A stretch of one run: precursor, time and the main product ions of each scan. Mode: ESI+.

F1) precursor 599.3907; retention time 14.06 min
25-100%: m/z 184.1670,298.1910,599.3890
5-25%: m/z 102.0750,123.0290,216.1160,385.2220,499.1550,543.1901,581.1871

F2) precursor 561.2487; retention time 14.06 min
25-100%: m/z 119.1100,133.0500
5-25%: m/z 243.1980,411.1060,543.0840
0-5%: m/z 111.0801,261.0700,312.7090,430.9761,501.2090

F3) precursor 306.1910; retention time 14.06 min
25-100%: m/z 88.0010,95.0621,99.0001,165.0240,166.0891,244.1630
5-25%: m/z 56.9310,71.1001,200.1501,288.1380

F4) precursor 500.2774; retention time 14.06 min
25-100%: m/z 73.9821,359.2931,429.3291
5-25%: m/z 58.9450,88.0330,88.9870,119.0640,133.0430,149.0690,164.9521

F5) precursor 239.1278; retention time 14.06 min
25-100%: m/z 90.9921,119.0561
5-25%: m/z 221.0110
0-5%: m/z 56.9921,95.0180,105.0080,123.0930

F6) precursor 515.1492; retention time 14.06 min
25-100%: m/z 100.0990,101.1220,118.9780,121.1490,241.0681,301.0481,497.1941
5-25%: m/z 132.9821,297.1140,345.0821

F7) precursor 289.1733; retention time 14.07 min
25-100%: m/z 85.0930,99.0260,109.1161,121.0321,149.0150,187.0360,229.1830,243.2291,271.1620
5-25%: m/z 215.1320

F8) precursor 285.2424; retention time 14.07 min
25-100%: m/z 56.9530,84.9860,95.1200,99.0230,109.1020,142.0620,142.9940,144.1210,267.1681,268.8730

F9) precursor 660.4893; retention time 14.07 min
25-100%: m/z 71.0220,85.0021,89.1160,133.1150,177.0531,660.4850
5-25%: m/z 117.0640,503.2591,642.2860,643.4180

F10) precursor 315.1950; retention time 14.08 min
25-100%: m/z 91.0611,91.9810,121.1350,139.0731,149.0670,149.9850,187.0750,203.0830
5-25%: m/z 93.0411,151.0280

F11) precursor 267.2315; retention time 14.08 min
25-100%: m/z 56.9740,69.0730,83.0291,95.1190,97.1200,98.9980,109.0960,123.0301,249.1200
5-25%: m/z 54.9570

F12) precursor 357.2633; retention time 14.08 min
25-100%: m/z 57.0220,67.0110,68.9601,73.0850,81.0741,91.1011,95.0920,121.0830,287.0030,339.2790

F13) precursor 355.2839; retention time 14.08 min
25-100%: m/z 56.9841,73.0110,91.1031,199.0570,284.9781
5-25%: m/z 83.0210,149.1010,249.1730,269.0601,299.2180

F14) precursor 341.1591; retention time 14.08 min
25-100%: m/z 73.0100,91.0210,99.0780,324.9230
5-25%: m/z 55.0460,81.0330,95.0941,267.1121,285.0250,323.2050

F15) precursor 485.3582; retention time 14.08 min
25-100%: m/z 71.0861,85.1030,89.0181,133.1040,177.1060,284.2030,327.2690,467.3370
5-25%: m/z 56.9701,123.0810

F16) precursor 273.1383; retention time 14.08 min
25-100%: m/z 180.0240,180.9770,255.2010
5-25%: m/z 95.0881,105.0451,109.0680,147.0790,167.0000,199.1590,215.0710

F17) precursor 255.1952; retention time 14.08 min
25-100%: m/z 199.1021,255.1991
5-25%: m/z 56.9980,68.9581,81.0541,95.0461,97.1060,109.0790,157.0680,195.1151

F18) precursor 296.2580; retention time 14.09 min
25-100%: m/z 225.0170,225.9890
5-25%: m/z 56.9270,58.9931,72.9420,87.1040,91.0551,92.0330,228.0970,278.1931

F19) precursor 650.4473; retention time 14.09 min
25-100%: m/z 89.0180,121.1101,133.1191,147.1191,184.0671,263.2200,486.2240,530.0610,565.2941,632.3460

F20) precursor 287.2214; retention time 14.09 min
25-100%: m/z 56.9880,69.0700,83.0221,99.0631,111.1120,175.0201,213.1950,227.1570,241.2950,269.1310

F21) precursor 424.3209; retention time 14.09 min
25-100%: m/z 89.0760,99.0360
5-25%: m/z 56.9450,71.0040,85.0700,102.1080,123.0351,132.8840,406.3540,407.4320

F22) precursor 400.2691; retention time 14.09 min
25-100%: m/z 57.0311,88.1001,119.1580,199.0390
5-25%: m/z 101.0890,102.0940,133.0081,199.9781,249.0941,267.1950

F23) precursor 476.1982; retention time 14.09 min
25-100%: m/z 102.0530,123.1450,148.8860,201.9730,284.1470,284.7890,285.2841,298.0960,372.1230,412.6931

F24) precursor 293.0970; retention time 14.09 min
25-100%: m/z 123.0301
5-25%: m/z 101.0330,148.9971,197.0350
0-5%: m/z 57.0341,95.1290

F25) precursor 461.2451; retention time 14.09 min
25-100%: m/z 387.1811
5-25%: m/z 119.0520,148.9871,167.0000,225.0851,227.0841,255.2310,301.1150,331.1040,443.2480

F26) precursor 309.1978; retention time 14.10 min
25-100%: m/z 56.9881,58.9940,123.0370,253.0571
5-25%: m/z 83.0780,109.0941,111.0781,196.9940,207.1200,249.2461

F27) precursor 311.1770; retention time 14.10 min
25-100%: m/z 221.0741,225.0531,239.0730,255.0961
5-25%: m/z 56.9650,72.9851,91.0420,199.0551,227.0550,293.1220

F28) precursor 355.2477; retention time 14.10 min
25-100%: m/z 56.9881,72.9781,91.1021,119.0650,199.0791,284.9960
5-25%: m/z 54.9721,83.0380,267.1300,269.0290

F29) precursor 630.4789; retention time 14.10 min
25-100%: m/z 71.0840,85.0371,119.1230,133.0450,177.1171
5-25%: m/z 87.0430,221.0890,227.1331,437.1220,613.4550

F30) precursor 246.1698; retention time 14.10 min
25-100%: m/z 69.0430,115.0591,161.9851,246.1711
5-25%: m/z 54.9471,57.0291,97.0240,101.0610,109.0460,217.9191

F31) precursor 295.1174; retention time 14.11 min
25-100%: m/z 225.1111
5-25%: m/z 56.9800,72.9751,90.9280,123.0350,133.1171,221.1200,227.0611
0-5%: m/z 239.0291,249.1660

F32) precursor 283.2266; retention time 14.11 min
25-100%: m/z 88.0620,141.9561
5-25%: m/z 54.9131
0-5%: m/z 57.0741

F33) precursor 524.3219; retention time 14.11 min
25-100%: m/z 123.0990,138.1221
5-25%: m/z 56.0150,80.9300,104.0530,114.9861,183.9691,195.0640,310.1890,358.8510

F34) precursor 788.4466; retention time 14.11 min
25-100%: m/z 123.0501,202.0530,371.1400,419.2371
5-25%: m/z 80.9741,184.0700,315.9901,383.1831,463.7050,770.4770

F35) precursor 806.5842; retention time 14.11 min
25-100%: m/z 85.0221,86.9760,89.0411,132.9740,183.9270,591.5181,770.7150
5-25%: m/z 176.9930,398.1000,495.2970

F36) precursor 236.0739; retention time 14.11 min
25-100%: m/z 57.0210,95.0400,140.9760,180.0661,219.0150
5-25%: m/z 57.9190,76.9570,89.0340,103.9940,179.0510

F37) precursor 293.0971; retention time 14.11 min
25-100%: m/z 56.9501,123.0130,124.0201,161.0800,203.0580,221.0670
5-25%: m/z 88.9660,164.9690,175.0440,198.0220

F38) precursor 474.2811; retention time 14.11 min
25-100%: m/z 89.1021,119.1520,123.1100,133.0540,135.0950,165.0450,219.1340,263.1500,359.1971,457.3340

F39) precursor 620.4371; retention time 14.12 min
25-100%: m/z 88.9940,133.0591,177.1160,184.0390,233.2750,277.1350,491.3280,603.4670
5-25%: m/z 121.0781,165.0691

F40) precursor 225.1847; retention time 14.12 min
25-100%: m/z 54.8910,81.0281,105.0230
5-25%: m/z 56.8960,69.0490,79.0700,95.0450,109.0620,147.0140,197.1140

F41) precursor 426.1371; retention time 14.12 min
25-100%: m/z 228.9700,270.9850,349.0540
5-25%: m/z 88.0820,101.1390,133.1410,209.8841,288.9050,326.0230,408.3120

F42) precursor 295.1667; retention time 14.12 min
25-100%: m/z 225.0771
5-25%: m/z 57.0040,73.0741,91.0930,123.0720,133.0620,221.0421,226.9530
0-5%: m/z 193.1730,277.1360

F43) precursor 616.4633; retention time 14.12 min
25-100%: m/z 89.0770,123.0170,133.1790,177.0260
5-25%: m/z 87.1200,90.0371,121.0201,134.0770,416.1680,539.3280

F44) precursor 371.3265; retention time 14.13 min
25-100%: m/z 73.0281,91.0380,100.9911,111.0981,129.0081,147.0280,268.2380,284.9951
5-25%: m/z 56.9761,71.0510

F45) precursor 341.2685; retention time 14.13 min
25-100%: m/z 73.0270,91.0620,99.0031,324.9070
5-25%: m/z 55.0630,56.9590,95.0930,285.1910,305.2820,323.2721

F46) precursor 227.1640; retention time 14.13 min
25-100%: m/z 54.9831,83.1031
5-25%: m/z 72.9721
0-5%: m/z 56.9260,69.0441,84.9331,95.0240,109.0710,121.0670,209.1390

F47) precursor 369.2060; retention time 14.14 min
25-100%: m/z 119.1131
5-25%: m/z 149.0450,166.9570,299.0970,327.0981
0-5%: m/z 281.0370

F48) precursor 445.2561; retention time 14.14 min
25-100%: m/z 73.0350,203.0860,204.1181,358.9900
5-25%: m/z 91.0380,149.0580,166.9960,185.0540,225.0410,341.0270

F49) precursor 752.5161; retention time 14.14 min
25-100%: m/z 89.0440,133.1200,233.2690,276.9700,357.0870
5-25%: m/z 165.0140,192.9441,217.1971,277.3480,735.6140

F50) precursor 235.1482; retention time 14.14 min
25-100%: m/z 57.0201,179.1501
5-25%: m/z 81.0100,95.0471,105.0990,109.1250,121.0851,123.0851,143.0760,217.1481

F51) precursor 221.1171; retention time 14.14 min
25-100%: m/z 72.9611,73.9621,91.0410,92.0090
5-25%: m/z 56.9451,137.9150,162.0790,166.0141,180.1080,204.0370

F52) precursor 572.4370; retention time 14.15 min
25-100%: m/z 88.9581,133.0020,177.0690
5-25%: m/z 87.0730,130.0160,141.1200,184.0280,221.2401,415.3430,555.5310

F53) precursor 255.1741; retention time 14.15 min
25-100%: m/z 57.0111,157.1390,195.0441,199.1331
5-25%: m/z 68.9880,81.0321,83.0380,95.0321,109.1070,213.1210

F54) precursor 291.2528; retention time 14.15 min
25-100%: m/z 57.0001,71.0710,85.0210,89.0321,109.1140,121.0870,123.0950,196.9920,255.2041,273.1110

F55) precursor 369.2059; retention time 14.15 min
25-100%: m/z 119.0370,120.0731,300.0870
5-25%: m/z 149.0540,150.0420,167.0220,168.0130,282.0750,299.0900,328.0450

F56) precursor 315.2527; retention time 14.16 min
25-100%: m/z 54.9370,80.9880,90.9860,92.1080,121.0200,139.1100,148.9030,187.1080,203.1570,226.1080

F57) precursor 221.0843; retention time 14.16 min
25-100%: m/z 148.9241
5-25%: m/z 56.8930,72.9351,75.0201,81.0520,91.0370,93.0690,121.0571,208.9780
0-5%: m/z 123.1410

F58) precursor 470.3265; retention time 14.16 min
25-100%: m/z 102.0871
5-25%: m/z 184.0380,185.0910,185.9160
0-5%: m/z 85.0530,118.9510,123.1071,399.2470,417.1851,452.2591

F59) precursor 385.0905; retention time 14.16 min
25-100%: m/z 99.0451,221.1290,224.9951,239.0621
5-25%: m/z 72.9840,102.0670,149.0150,227.0850,244.0271,299.0981

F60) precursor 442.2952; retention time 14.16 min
25-100%: m/z 58.9291,99.0190,100.1090,102.0830,119.0150,120.0720,123.1410,301.1170,335.1970,353.1220

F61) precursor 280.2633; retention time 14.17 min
25-100%: m/z 148.9901,149.9671
5-25%: m/z 57.0220
0-5%: m/z 57.9741,69.0881,81.0390,95.0950

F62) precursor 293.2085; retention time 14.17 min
25-100%: m/z 57.0201,123.0510,124.0210,161.1051,203.1111,221.1151
5-25%: m/z 89.1161,165.0331,175.1781,198.1060

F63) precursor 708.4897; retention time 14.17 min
25-100%: m/z 87.0210,88.9600,133.0161,233.1920,277.2950
5-25%: m/z 71.0390,121.0241,131.0621,165.0320,177.0260

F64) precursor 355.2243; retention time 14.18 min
25-100%: m/z 72.9830,91.0061,284.9831
5-25%: m/z 56.9911,95.0770,119.1011,199.0871,267.1940,269.0221,299.1660

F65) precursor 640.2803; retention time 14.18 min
25-100%: m/z 567.2230,623.3210
5-25%: m/z 511.1670
0-5%: m/z 622.1851

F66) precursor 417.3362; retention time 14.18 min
25-100%: m/z 119.0031,120.0871,121.0721,399.3390,417.3311
5-25%: m/z 97.0640,109.0790,177.0850,361.1560,381.3370

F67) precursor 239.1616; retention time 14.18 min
25-100%: m/z 91.0551,119.0171,221.0970
5-25%: m/z 57.0330,73.0080,89.0920,95.0961,105.0250,109.0500,123.0940

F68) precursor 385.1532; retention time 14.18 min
25-100%: m/z 120.1171,135.0931,221.1480,225.0360,225.9041,227.0830,239.0760,241.1001,331.1120
5-25%: m/z 166.9800

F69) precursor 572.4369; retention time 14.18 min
25-100%: m/z 89.0350,133.0760
5-25%: m/z 71.0370,85.0910,133.9920,177.1891,184.0130,416.2580,478.1801,513.2570

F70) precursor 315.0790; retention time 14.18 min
25-100%: m/z 54.9950,81.0340,91.0301,92.0650,121.0720,139.0701,148.9740,187.0600,203.1230,226.1080

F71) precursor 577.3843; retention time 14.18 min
25-100%: m/z 104.0980,184.0590
5-25%: m/z 88.9880,133.0300,278.2041,299.1170,312.1650,412.1870,448.1550,560.3200

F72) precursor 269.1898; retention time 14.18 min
25-100%: m/z 54.9340,68.9741,99.0441
5-25%: m/z 56.9160,81.1030,83.0230,95.1180,97.0660,123.0421,213.1420

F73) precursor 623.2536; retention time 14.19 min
25-100%: m/z 511.1581,567.2080
5-25%: m/z 455.0500
0-5%: m/z 238.9540,336.9390,379.1020,435.1560

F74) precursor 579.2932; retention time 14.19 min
25-100%: m/z 133.0460,301.1980
5-25%: m/z 102.0960,119.0940,136.0380,279.0790,479.4391
0-5%: m/z 91.0741,148.8751,411.0961

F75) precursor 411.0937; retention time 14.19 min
25-100%: m/z 102.0320,111.1070,133.0390,197.0011,241.0060,247.1810,326.9850,369.1031,378.2320,393.2120

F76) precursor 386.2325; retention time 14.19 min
25-100%: m/z 119.1031
5-25%: m/z 84.9970,133.0270,135.0830,225.0721,226.0051
0-5%: m/z 222.1581,239.0390,240.0141,369.1981

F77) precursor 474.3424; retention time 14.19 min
25-100%: m/z 89.0370,119.0100,121.0130,133.0910,165.0140,177.1931,219.0680,263.1980,359.1511,457.2161

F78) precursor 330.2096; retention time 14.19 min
25-100%: m/z 91.0581,148.9290
5-25%: m/z 56.9780,83.1020,99.0921,137.0490,187.0790,188.0961,201.1001,240.9930

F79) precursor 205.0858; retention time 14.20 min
25-100%: m/z 149.0170,149.9001,164.9980
5-25%: m/z 56.9680,121.0340,121.9720,135.1221,146.0750,164.0610,188.0050

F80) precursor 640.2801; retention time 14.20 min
25-100%: m/z 568.1570,624.3040
5-25%: m/z 512.0350,567.1880,623.3441
0-5%: m/z 216.0690,226.2541,511.1030,567.7531,568.5811

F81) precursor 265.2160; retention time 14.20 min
25-100%: m/z 57.0101,68.9781,80.9760,95.0820,96.9300,107.1230,121.1520,133.0500,177.0050,247.1680

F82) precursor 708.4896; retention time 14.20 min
25-100%: m/z 87.0510,88.9941,133.0901,234.2711,277.2900,278.3430
5-25%: m/z 134.0680,177.1520,233.2211,691.2991

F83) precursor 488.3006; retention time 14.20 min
25-100%: m/z 74.0350,119.0831
5-25%: m/z 88.1240,89.0500,102.0830,127.0941,135.0420,281.1320,415.1941,470.2290

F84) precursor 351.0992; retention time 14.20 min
25-100%: m/z 81.0960,101.0130,109.0790,121.1121,123.1511,149.0590,193.2471,228.0770,295.1240,333.2361

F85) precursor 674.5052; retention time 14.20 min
25-100%: m/z 85.0300,89.0250,133.0981,177.1031
5-25%: m/z 71.0840,83.0670,87.0010,90.0350,134.1041,657.3130

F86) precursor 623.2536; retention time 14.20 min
25-100%: m/z 221.0760,225.0150,239.0840,295.0400,299.0261,369.1230,568.2241
5-25%: m/z 149.0701,167.0000,512.1570

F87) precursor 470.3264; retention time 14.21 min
25-100%: m/z 103.1200,119.0900,183.9570
5-25%: m/z 133.0430,185.0531,186.1401,241.2370,330.9510,418.2220,453.2240

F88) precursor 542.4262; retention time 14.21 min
25-100%: m/z 184.0871
5-25%: m/z 524.3820
0-5%: m/z 258.0940

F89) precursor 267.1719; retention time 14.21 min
25-100%: m/z 57.0410,69.0300,81.0620,83.1170,95.0681,97.0790,98.9430,109.0830,123.0750,225.1481

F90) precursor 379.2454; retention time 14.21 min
25-100%: m/z 57.0450,70.9891,85.0360,89.0930,133.1420,319.2060,361.1990
5-25%: m/z 83.1200,105.0501,123.0330

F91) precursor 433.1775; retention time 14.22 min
25-100%: m/z 119.1421,120.0561
5-25%: m/z 98.9311,135.0450,136.0211
0-5%: m/z 69.0181,129.0770,133.1060,149.0710,210.9160

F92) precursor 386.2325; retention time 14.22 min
25-100%: m/z 119.0920,120.0210,227.0910
5-25%: m/z 149.0190,223.1640,225.0480,226.0200,241.0550,300.9850,331.0540

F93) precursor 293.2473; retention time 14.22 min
25-100%: m/z 123.0041
5-25%: m/z 101.0770,148.9250,197.0441
0-5%: m/z 56.9941,95.0390,109.1001,237.0720,257.2361,275.1900

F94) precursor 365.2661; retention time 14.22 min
25-100%: m/z 56.9291,80.8890,83.0290,109.0931,121.1161,123.0200,291.2690,305.3120,309.1781,347.3091

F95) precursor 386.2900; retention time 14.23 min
25-100%: m/z 119.1050
5-25%: m/z 84.9870,135.0921,225.0390,226.1181,240.0860,369.1700
0-5%: m/z 101.0870,222.0961,271.0970

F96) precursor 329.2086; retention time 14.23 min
25-100%: m/z 98.8951,187.0600
5-25%: m/z 57.0161,97.1120,174.9570,222.0500,226.0901,240.1300,269.0930,311.2380

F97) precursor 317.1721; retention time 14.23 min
25-100%: m/z 81.0290,95.0191,102.1420,123.1661,159.0650,177.0300,216.1610,217.1400,261.0800,299.2461

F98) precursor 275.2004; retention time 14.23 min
25-100%: m/z 104.9481,197.1151
5-25%: m/z 95.0340,109.0880,257.2570
0-5%: m/z 107.0291,123.1640,135.0150,149.1710,201.1030

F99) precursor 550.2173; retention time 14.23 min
25-100%: m/z 221.0520,222.0000,223.1521,225.0460,239.1900,240.0290,240.9881,301.1280,371.1890,372.0110

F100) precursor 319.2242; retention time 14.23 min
25-100%: m/z 95.0270,99.0360,109.0720,121.0880,123.0540,135.0030,203.1101,259.0730,262.9930,301.1590

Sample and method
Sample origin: Homo sapiens
Acquired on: Orbitrap Eclipse
Material: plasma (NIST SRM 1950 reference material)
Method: MS/MS in quadrupole linear ion trap
Data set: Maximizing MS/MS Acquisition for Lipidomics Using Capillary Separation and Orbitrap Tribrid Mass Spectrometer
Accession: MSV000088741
